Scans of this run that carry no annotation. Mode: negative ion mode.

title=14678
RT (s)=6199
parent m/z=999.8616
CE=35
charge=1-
m/z | Relative
----- | -----
983.3613 | 1.00
982.6215 | 0.81
981.1903 | 0.45
938.2424 | 0.39
912.8845 | 0.33
895.0430 | 0.23
953.6919 | 0.18
974.5303 | 0.17
956.8577 | 0.16
981.9299 | 0.15
956.1851 | 0.14
984.1578 | 0.13
871.9326 | 0.12
873.7125 | 0.11
852.2153 | 0.09
628.4874 | 0.09
844.8403 | 0.09

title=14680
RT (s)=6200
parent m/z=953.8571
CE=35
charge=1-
m/z | Relative
----- | -----
937.8133 | 1.00
699.7239 | 0.69
698.9330 | 0.02

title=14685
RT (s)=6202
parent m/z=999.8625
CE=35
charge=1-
m/z | Relative
----- | -----
982.6123 | 1.00
981.5938 | 0.98
955.6707 | 0.34
861.7498 | 0.27
843.2220 | 0.25
831.3661 | 0.18
905.7770 | 0.15
869.6594 | 0.14
984.9299 | 0.11
939.2689 | 0.10
713.6261 | 0.09
937.9764 | 0.06

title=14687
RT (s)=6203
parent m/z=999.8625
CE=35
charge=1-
m/z | Relative
----- | -----
982.4781 | 1.00
956.7927 | 0.45
898.4568 | 0.29
983.2855 | 0.25
955.9723 | 0.23
801.4039 | 0.19
763.3739 | 0.16
940.5160 | 0.16
601.1481 | 0.15
853.3726 | 0.15
920.0424 | 0.14
927.7906 | 0.12
984.4910 | 0.11
499.3651 | 0.10
916.3962 | 0.09
954.9055 | 0.09
579.9277 | 0.08
777.4741 | 0.07
540.1410 | 0.06
921.0220 | 0.06
742.9609 | 0.06
719.3321 | 0.05
935.0300 | 0.04
851.6975 | 0.04

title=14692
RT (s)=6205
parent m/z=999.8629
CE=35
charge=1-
m/z | Relative
----- | -----
981.6935 | 1.00
982.6362 | 0.73
745.9824 | 0.20
940.2498 | 0.20
952.5269 | 0.20
963.5359 | 0.14
779.5128 | 0.09
936.9142 | 0.07
955.9150 | 0.06

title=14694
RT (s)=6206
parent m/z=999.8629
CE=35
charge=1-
m/z | Relative
----- | -----
982.5409 | 1.00
958.4258 | 0.16
970.7495 | 0.16
923.3481 | 0.15
688.1162 | 0.13
536.5966 | 0.11
715.3965 | 0.09
795.6967 | 0.08
870.7594 | 0.07
940.7063 | 0.07
981.0896 | 0.06
959.9270 | 0.05
301.2049 | 0.05
540.4229 | 0.04
860.2957 | 0.04
986.0745 | 0.03

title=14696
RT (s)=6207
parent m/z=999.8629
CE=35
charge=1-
m/z | Relative
----- | -----
983.4589 | 1.00
523.4155 | 0.30
352.0396 | 0.28
913.8134 | 0.25
995.8651 | 0.24
703.9960 | 0.23
787.7213 | 0.23
747.4767 | 0.19
958.0559 | 0.19
984.3153 | 0.16
745.4946 | 0.14
878.0286 | 0.12
759.6857 | 0.10
935.2837 | 0.09
841.4849 | 0.07

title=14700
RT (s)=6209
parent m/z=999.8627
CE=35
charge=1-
m/z | Relative
----- | -----
983.9026 | 1.00
941.8096 | 0.56
785.7750 | 0.47
984.6245 | 0.40
958.2556 | 0.32
957.3326 | 0.26
875.5206 | 0.24
856.7905 | 0.19
761.8885 | 0.18
801.6141 | 0.18
913.7161 | 0.16
819.2334 | 0.14
882.0144 | 0.14
994.1842 | 0.14
964.2139 | 0.14
731.3113 | 0.13
903.7930 | 0.12
733.5681 | 0.11
573.4698 | 0.11
531.3972 | 0.07
549.4502 | 0.07
971.5576 | 0.07

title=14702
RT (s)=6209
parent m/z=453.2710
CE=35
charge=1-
m/z | Relative
----- | -----
407.3932 | 1.00
435.3581 | 0.53
409.3399 | 0.32
395.4712 | 0.07
390.7852 | 0.06
365.2904 | 0.02
339.3500 | 0.02
417.2721 | 0.02
411.4122 | 0.02
425.4854 | 0.02
389.6540 | 0.02
392.6568 | 0.02
351.4084 | 0.02
368.8721 | 0.01

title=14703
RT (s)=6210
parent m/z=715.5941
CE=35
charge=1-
m/z | Relative
----- | -----
699.6611 | 1.00
461.3822 | 0.42
679.2264 | 0.06
697.4417 | 0.03
669.5226 | 0.02
671.5904 | 0.02

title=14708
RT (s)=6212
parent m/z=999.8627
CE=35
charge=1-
m/z | Relative
----- | -----
983.8545 | 1.00
785.4673 | 0.45
940.2010 | 0.41
663.7296 | 0.33
577.4279 | 0.25
995.8635 | 0.22
672.1956 | 0.22
971.5503 | 0.22
721.6805 | 0.19
622.4697 | 0.19
927.8007 | 0.17
901.9380 | 0.16
913.7526 | 0.12
941.7528 | 0.10
829.5332 | 0.10
610.6758 | 0.08
439.2669 | 0.08
749.3541 | 0.08
329.1929 | 0.06

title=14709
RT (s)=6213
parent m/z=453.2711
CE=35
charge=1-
m/z | Relative
----- | -----
407.3338 | 1.00
435.3722 | 0.40
409.4994 | 0.30
391.4665 | 0.24
434.4919 | 0.08
395.4326 | 0.06
393.3900 | 0.05
309.0779 | 0.02
381.3810 | 0.02
323.2173 | 0.02
417.4240 | 0.02
365.3970 | 0.01
379.4696 | 0.01
392.3807 | 0.01
437.2081 | 0.01
389.4046 | 0.01
425.3564 | 0.01
337.1500 | 0.01
411.3558 | 0.01
373.1098 | 0.01

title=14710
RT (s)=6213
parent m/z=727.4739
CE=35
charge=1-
m/z | Relative
----- | -----
581.5032 | 1.00
709.5893 | 0.38
708.8626 | 0.14
711.9147 | 0.13
431.3209 | 0.13
662.8123 | 0.11
659.3930 | 0.11
413.3172 | 0.09
285.2101 | 0.09
683.1778 | 0.08
313.2628 | 0.08
641.4903 | 0.08
668.9218 | 0.06
667.5666 | 0.06
664.5689 | 0.05
454.4332 | 0.05
597.9325 | 0.04
415.3281 | 0.04
267.2972 | 0.04
507.5383 | 0.04
669.6699 | 0.04
579.3995 | 0.04
609.6058 | 0.03
680.8826 | 0.03
700.7698 | 0.03
538.8210 | 0.03
682.1262 | 0.03
523.7910 | 0.03

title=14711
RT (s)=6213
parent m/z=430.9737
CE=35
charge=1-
m/z | Relative
----- | -----
412.2986 | 1.00
281.1414 | 0.41
168.9834 | 0.38
415.4839 | 0.24
413.3106 | 0.22
394.1963 | 0.11
176.9613 | 0.11
160.9381 | 0.08
231.0286 | 0.07
143.9466 | 0.06
158.9268 | 0.06
162.8951 | 0.05
397.2971 | 0.04
161.9584 | 0.04
416.3951 | 0.04
160.0593 | 0.04
410.3557 | 0.04
144.9380 | 0.03
177.9379 | 0.03
386.2641 | 0.03
329.3167 | 0.03
176.0387 | 0.02
387.3861 | 0.02
237.0223 | 0.02
285.2213 | 0.02
315.1769 | 0.02
385.3119 | 0.02
399.1464 | 0.02

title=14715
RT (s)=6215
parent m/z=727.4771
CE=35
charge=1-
m/z | Relative
----- | -----
581.6472 | 1.00
709.4098 | 0.43
708.4561 | 0.26
662.9811 | 0.24
580.9780 | 0.21
431.3400 | 0.20
711.6213 | 0.18
285.3362 | 0.16
413.3414 | 0.16
683.7036 | 0.10
462.0869 | 0.08
523.1325 | 0.08
313.3833 | 0.07
267.1072 | 0.07
681.9381 | 0.07
643.0460 | 0.06
473.4709 | 0.06
667.6102 | 0.06
641.6178 | 0.05
686.8306 | 0.05
510.5770 | 0.05
691.6904 | 0.04
621.9513 | 0.04
712.6589 | 0.04
341.0624 | 0.04
662.0054 | 0.04
455.2924 | 0.03
612.9294 | 0.03

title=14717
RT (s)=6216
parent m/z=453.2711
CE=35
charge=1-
m/z | Relative
----- | -----
407.3409 | 1.00
435.4617 | 0.29
409.4612 | 0.21
395.3698 | 0.06
393.2912 | 0.05
417.3708 | 0.02
339.3324 | 0.01

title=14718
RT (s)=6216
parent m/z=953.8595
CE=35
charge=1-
m/z | Relative
----- | -----
939.0208 | 1.00
700.6185 | 0.62
699.5494 | 0.28
938.3469 | 0.25
894.9201 | 0.01
628.3828 | 0.01
852.7830 | 0.01
898.3116 | 0.01

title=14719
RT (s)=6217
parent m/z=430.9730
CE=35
m/z | Relative
----- | -----
412.2625 | 1.00
281.0805 | 0.49
169.0078 | 0.45
413.3465 | 0.28
415.3244 | 0.15
158.9363 | 0.13
394.3486 | 0.09
397.3184 | 0.07
144.8900 | 0.07
386.2312 | 0.06
143.8518 | 0.06
395.3258 | 0.06
396.3245 | 0.06
268.9614 | 0.06
230.9862 | 0.05
175.9645 | 0.05
160.8628 | 0.05
162.9194 | 0.04
416.4927 | 0.04
163.9995 | 0.03
370.1432 | 0.03
177.9813 | 0.03
389.4001 | 0.02
159.8986 | 0.02
369.3295 | 0.02
387.1752 | 0.02
143.1618 | 0.02
299.1801 | 0.02

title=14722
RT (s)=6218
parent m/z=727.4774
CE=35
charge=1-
m/z | Relative
----- | -----
581.5316 | 1.00
709.5552 | 0.28
663.0088 | 0.17
711.6865 | 0.12
431.3285 | 0.12
285.2748 | 0.11
523.3860 | 0.10
708.6589 | 0.10
643.0875 | 0.07
413.4274 | 0.07
681.2362 | 0.07
691.5209 | 0.05
682.5134 | 0.05
313.2492 | 0.04
683.5312 | 0.04
580.9186 | 0.04
473.4541 | 0.04
673.2824 | 0.03
641.1527 | 0.03
690.8537 | 0.03
367.4515 | 0.03
267.3263 | 0.03
538.5051 | 0.03
657.6937 | 0.03
576.8057 | 0.03
459.0878 | 0.03
529.2461 | 0.03
597.5244 | 0.03

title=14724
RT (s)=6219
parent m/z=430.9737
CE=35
m/z | Relative
----- | -----
412.2912 | 1.00
281.0830 | 0.56
168.9134 | 0.52
413.2478 | 0.22
415.2655 | 0.20
394.1636 | 0.16
143.8711 | 0.10
158.9664 | 0.09
161.8592 | 0.07
176.9278 | 0.06
160.9646 | 0.05
395.3610 | 0.04
386.4059 | 0.04
389.0516 | 0.03
371.4496 | 0.03
411.1068 | 0.03
283.1429 | 0.03
384.0216 | 0.03
145.9230 | 0.03
416.3144 | 0.03
230.9859 | 0.03
396.4364 | 0.02
414.2518 | 0.02
176.0463 | 0.02
387.3173 | 0.02
370.3239 | 0.02
162.9207 | 0.02
127.9943 | 0.02

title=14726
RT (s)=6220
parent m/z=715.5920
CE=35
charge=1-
m/z | Relative
----- | -----
699.6558 | 1.00
461.3791 | 0.43
519.3938 | 0.04
697.4417 | 0.03
669.5025 | 0.02
679.4092 | 0.02

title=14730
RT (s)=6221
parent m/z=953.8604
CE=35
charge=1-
m/z | Relative
----- | -----
937.8743 | 1.00
699.6263 | 0.90
607.1725 | 0.01

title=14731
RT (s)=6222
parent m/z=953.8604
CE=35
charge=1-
m/z | Relative
----- | -----
938.9540 | 1.00
700.7159 | 0.67
699.7660 | 0.39
938.1987 | 0.13
575.4660 | 0.01
936.3796 | 0.01
910.7308 | 0.01

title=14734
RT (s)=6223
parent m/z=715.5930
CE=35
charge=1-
m/z | Relative
----- | -----
699.6174 | 1.00
461.3113 | 0.43
519.3302 | 0.04
697.2667 | 0.02
679.3016 | 0.02
669.6146 | 0.02
697.9757 | 0.01

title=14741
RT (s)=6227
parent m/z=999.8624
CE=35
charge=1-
m/z | Relative
----- | -----
981.3967 | 1.00
982.4059 | 0.47
959.9950 | 0.27
964.5537 | 0.16
937.4568 | 0.14
829.0276 | 0.13
675.6852 | 0.12
478.0382 | 0.12
939.3555 | 0.05
697.2145 | 0.05
984.1704 | 0.04
954.9717 | 0.04
831.5763 | 0.04
670.5540 | 0.03
467.9755 | 0.02

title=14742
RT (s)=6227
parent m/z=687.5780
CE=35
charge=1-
m/z | Relative
----- | -----
641.6304 | 1.00
279.2420 | 0.04
643.3732 | 0.03
669.5715 | 0.03
671.5889 | 0.02
255.2859 | 0.01
618.7589 | 0.01
642.2825 | 0.01
651.2633 | 0.01
281.2810 | 0.01
668.6552 | 0.01

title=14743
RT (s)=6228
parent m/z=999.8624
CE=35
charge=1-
m/z | Relative
----- | -----
982.7017 | 1.00
957.4958 | 0.16
956.5327 | 0.13
581.0096 | 0.11
746.8995 | 0.08
913.2462 | 0.07
955.0950 | 0.05
920.6515 | 0.05
801.1285 | 0.05
983.6599 | 0.05
507.4716 | 0.04
857.2181 | 0.03
639.3610 | 0.03
981.1215 | 0.03
737.5291 | 0.03
986.1680 | 0.02
943.0287 | 0.02
829.0197 | 0.02

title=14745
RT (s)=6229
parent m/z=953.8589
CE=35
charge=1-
m/z | Relative
----- | -----
937.7982 | 1.00
699.6196 | 0.86

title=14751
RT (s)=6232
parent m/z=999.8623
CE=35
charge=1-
m/z | Relative
----- | -----
982.5500 | 1.00
981.4072 | 0.64
831.5754 | 0.04
770.5984 | 0.04
962.5043 | 0.03
669.1501 | 0.03
990.4182 | 0.02
912.7186 | 0.02
881.7809 | 0.02
956.6624 | 0.02
992.8177 | 0.02
728.4209 | 0.02
627.0930 | 0.02
575.1542 | 0.02
984.9114 | 0.01
798.6398 | 0.01
670.1080 | 0.01
568.3262 | 0.01
983.5461 | 0.01

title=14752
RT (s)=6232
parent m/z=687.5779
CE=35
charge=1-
m/z | Relative
----- | -----
641.7112 | 1.00
642.9309 | 0.04
279.2542 | 0.03
668.9316 | 0.02
626.3685 | 0.02
669.6826 | 0.02
643.8079 | 0.02

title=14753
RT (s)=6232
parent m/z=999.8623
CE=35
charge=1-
m/z | Relative
----- | -----
982.5481 | 1.00
983.5813 | 0.50
965.0427 | 0.06
788.5577 | 0.06
745.7306 | 0.05
929.1989 | 0.04
981.1323 | 0.04
720.5008 | 0.04
942.9639 | 0.04
405.8199 | 0.04
727.8074 | 0.03
924.0951 | 0.02
984.5895 | 0.02
785.3229 | 0.02
532.9047 | 0.02
852.4646 | 0.02
954.2493 | 0.02
771.5382 | 0.01

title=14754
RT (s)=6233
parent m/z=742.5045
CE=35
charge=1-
m/z | Relative
----- | -----
412.2852 | 1.00
724.6851 | 0.08
724.0239 | 0.05
697.4908 | 0.03
698.4755 | 0.02
410.2652 | 0.01

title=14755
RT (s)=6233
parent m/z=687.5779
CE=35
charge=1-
m/z | Relative
----- | -----
642.6695 | 1.00
641.6457 | 0.10
643.8270 | 0.07
671.7160 | 0.06
670.1962 | 0.05
672.4664 | 0.04
625.4634 | 0.03
626.4738 | 0.03
644.7396 | 0.02
600.3597 | 0.02
476.8153 | 0.02
671.0274 | 0.02
565.1738 | 0.02
628.6489 | 0.02
631.3239 | 0.01
668.5004 | 0.01
624.6622 | 0.01
444.1597 | 0.01
280.2434 | 0.01
660.2682 | 0.01
415.4619 | 0.01
481.8822 | 0.01
627.5322 | 0.01
504.4761 | 0.01
520.0168 | 0.01

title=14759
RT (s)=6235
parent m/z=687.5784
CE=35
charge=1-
m/z | Relative
----- | -----
641.5917 | 1.00
280.2189 | 0.04
669.4814 | 0.04
279.3146 | 0.03
651.3151 | 0.03
643.8051 | 0.02
627.2836 | 0.02
671.6119 | 0.02
642.4291 | 0.02
626.2868 | 0.02
643.0966 | 0.02
658.9474 | 0.01
601.4249 | 0.01
629.7042 | 0.01
255.1342 | 0.01

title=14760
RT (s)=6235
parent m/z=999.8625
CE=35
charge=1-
m/z | Relative
----- | -----
981.6774 | 1.00
982.4595 | 0.48
991.8840 | 0.12
626.3496 | 0.08
373.8846 | 0.07
956.1472 | 0.05
911.5953 | 0.05
497.5736 | 0.04
746.0687 | 0.02
938.2399 | 0.02
926.1113 | 0.02
901.4823 | 0.02
962.8313 | 0.02
980.0049 | 0.02
809.5938 | 0.02
797.6531 | 0.02
997.4810 | 0.02

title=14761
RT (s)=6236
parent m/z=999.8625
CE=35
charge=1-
m/z | Relative
----- | -----
982.6053 | 1.00
983.5907 | 0.39
357.8967 | 0.11
866.6257 | 0.07
956.8113 | 0.05
848.0092 | 0.05
828.1528 | 0.04
939.1963 | 0.03
955.9664 | 0.03
855.7760 | 0.03
912.4355 | 0.03
815.5710 | 0.03
683.6577 | 0.02
581.2225 | 0.02
754.9225 | 0.02
995.3832 | 0.02

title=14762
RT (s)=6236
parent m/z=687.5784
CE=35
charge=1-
m/z | Relative
----- | -----
642.6732 | 1.00
641.9048 | 0.27
643.3935 | 0.04
669.4474 | 0.03
645.6481 | 0.03
623.9047 | 0.02
644.3832 | 0.02
281.3343 | 0.02
630.9374 | 0.02
670.6221 | 0.02
620.6860 | 0.02
626.6440 | 0.02
280.2254 | 0.01
269.1360 | 0.01
564.6632 | 0.01
610.1906 | 0.01
425.4774 | 0.01
329.1298 | 0.01
584.0140 | 0.01
625.8193 | 0.01

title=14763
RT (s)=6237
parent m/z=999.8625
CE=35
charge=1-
m/z | Relative
----- | -----
983.5642 | 1.00
895.4990 | 0.25
538.7124 | 0.18
897.4606 | 0.15
984.5024 | 0.13
965.9290 | 0.13
898.0720 | 0.13
939.9893 | 0.12
927.2522 | 0.11
879.7808 | 0.10
901.6738 | 0.10
794.8573 | 0.09
725.5850 | 0.07
798.7815 | 0.06
871.4585 | 0.05
857.8687 | 0.05
731.6364 | 0.03

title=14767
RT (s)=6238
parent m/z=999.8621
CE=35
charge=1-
m/z | Relative
----- | -----
983.6299 | 1.00
984.4792 | 0.56
730.7571 | 0.31
966.1182 | 0.24
913.7278 | 0.17
757.6250 | 0.17
561.8455 | 0.16
957.9775 | 0.15
699.3533 | 0.13
997.7460 | 0.11
647.6693 | 0.11
701.5881 | 0.11
994.0906 | 0.10
707.9774 | 0.09
941.5885 | 0.07
939.6207 | 0.07
671.3530 | 0.06
489.3706 | 0.06
969.4900 | 0.05
827.8739 | 0.04

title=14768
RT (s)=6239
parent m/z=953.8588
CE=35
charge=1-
m/z | Relative
----- | -----
937.8469 | 1.00
699.7442 | 0.92

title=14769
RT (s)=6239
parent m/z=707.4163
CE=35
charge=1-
m/z | Relative
----- | -----
689.7134 | 1.00
663.2991 | 0.77
688.6932 | 0.75
645.6367 | 0.46
649.6810 | 0.34
646.6328 | 0.32
648.8236 | 0.23
615.4566 | 0.20
644.6777 | 0.19
671.2759 | 0.18
437.1775 | 0.18
647.7358 | 0.14
605.1732 | 0.10
627.7108 | 0.10
690.6362 | 0.10
561.3894 | 0.09
661.9509 | 0.08
445.5440 | 0.08
667.2281 | 0.08
673.5517 | 0.08
650.3848 | 0.08
423.2797 | 0.08
589.2939 | 0.08
521.7012 | 0.08
603.2457 | 0.08
599.6466 | 0.08
668.2088 | 0.07
556.8400 | 0.07

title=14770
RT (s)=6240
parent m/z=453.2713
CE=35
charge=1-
m/z | Relative
----- | -----
407.3184 | 1.00
435.4644 | 0.42
391.4464 | 0.21
409.4112 | 0.16
434.4185 | 0.09
395.4006 | 0.04
390.3303 | 0.03
393.3713 | 0.03
379.3571 | 0.02
381.3631 | 0.02
417.3911 | 0.02
411.3696 | 0.02
425.4524 | 0.02
377.1769 | 0.02
351.4257 | 0.01
267.2223 | 0.01
389.2381 | 0.01
337.4080 | 0.01

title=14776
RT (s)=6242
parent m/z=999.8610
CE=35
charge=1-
m/z | Relative
----- | -----
983.4467 | 1.00
984.5090 | 0.58
477.9140 | 0.10
995.7706 | 0.10
982.1919 | 0.09
991.6495 | 0.09
536.1189 | 0.06
793.5900 | 0.05
993.7629 | 0.05
875.0372 | 0.04
783.0883 | 0.04
898.1486 | 0.04
913.8135 | 0.04
958.1102 | 0.03
749.2203 | 0.03
676.2207 | 0.03
965.1763 | 0.03
641.7138 | 0.02
617.8682 | 0.02
751.4501 | 0.01

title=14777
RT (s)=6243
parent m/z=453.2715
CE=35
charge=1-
m/z | Relative
----- | -----
407.3796 | 1.00
435.3218 | 0.40
409.1025 | 0.09
395.4046 | 0.03
393.3358 | 0.03
379.4512 | 0.02
381.4373 | 0.02
389.4081 | 0.01
323.3698 | 0.01

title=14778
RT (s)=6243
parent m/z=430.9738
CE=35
m/z | Relative
----- | -----
412.3371 | 1.00
280.9944 | 0.25
413.3334 | 0.17
169.0306 | 0.16
415.2096 | 0.15
394.2131 | 0.11
143.9859 | 0.06
411.6907 | 0.06
144.9104 | 0.05
158.9255 | 0.04
387.4671 | 0.04
162.9546 | 0.04
159.8373 | 0.04
160.9616 | 0.04
395.1604 | 0.04
161.9348 | 0.04
416.2427 | 0.04
269.1973 | 0.04
176.8169 | 0.03
231.0389 | 0.03
177.9890 | 0.03
403.0259 | 0.03
397.1693 | 0.02
386.7742 | 0.02
331.2784 | 0.02
145.9796 | 0.02
176.0651 | 0.02
410.3713 | 0.02

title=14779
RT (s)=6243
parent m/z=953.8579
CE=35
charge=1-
m/z | Relative
----- | -----
938.9042 | 1.00
700.7213 | 0.60
699.6481 | 0.23
910.7084 | 0.02
937.0613 | 0.01

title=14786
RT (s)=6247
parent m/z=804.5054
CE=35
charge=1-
m/z | Relative
----- | -----
760.3770 | 1.00
759.7006 | 0.29
758.6644 | 0.04
778.0786 | 0.04
788.5311 | 0.03
787.5716 | 0.03
714.6093 | 0.03
761.3539 | 0.02
476.2769 | 0.01
745.6220 | 0.01
475.4288 | 0.01

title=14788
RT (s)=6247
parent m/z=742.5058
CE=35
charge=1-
m/z | Relative
----- | -----
412.2800 | 1.00
413.2643 | 0.31
724.5442 | 0.08
725.6038 | 0.06
698.6586 | 0.02
699.6472 | 0.01

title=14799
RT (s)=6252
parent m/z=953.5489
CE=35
m/z | Relative
----- | -----
937.9518 | 1.00
699.6630 | 0.87
937.1086 | 0.13
935.9151 | 0.03
917.4719 | 0.02
833.8215 | 0.02
909.8146 | 0.02
653.3001 | 0.01
603.7725 | 0.01
703.4804 | 0.01
918.1855 | 0.01
905.5005 | 0.01

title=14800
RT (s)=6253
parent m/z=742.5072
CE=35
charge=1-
m/z | Relative
----- | -----
412.2459 | 1.00
724.4445 | 0.13
697.5640 | 0.05
698.5284 | 0.03
410.3186 | 0.02

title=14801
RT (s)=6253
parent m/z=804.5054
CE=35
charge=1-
m/z | Relative
----- | -----
760.4312 | 1.00
759.6434 | 0.25
758.6617 | 0.06
778.1102 | 0.05
787.6202 | 0.05
714.5687 | 0.03
788.6921 | 0.03
761.5661 | 0.02
769.8247 | 0.01
476.0957 | 0.01
554.1664 | 0.01
776.7957 | 0.01
713.7343 | 0.01
675.4988 | 0.01

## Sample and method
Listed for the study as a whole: Petroselinum crispum, blank sample
Instrument: LTQ-FT (Thermo Fisher Scientific)
This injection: cultivar: Paramount; organism: Petroselinum crispum; tissue: shoot
Project: LC-MS analysis of parsley
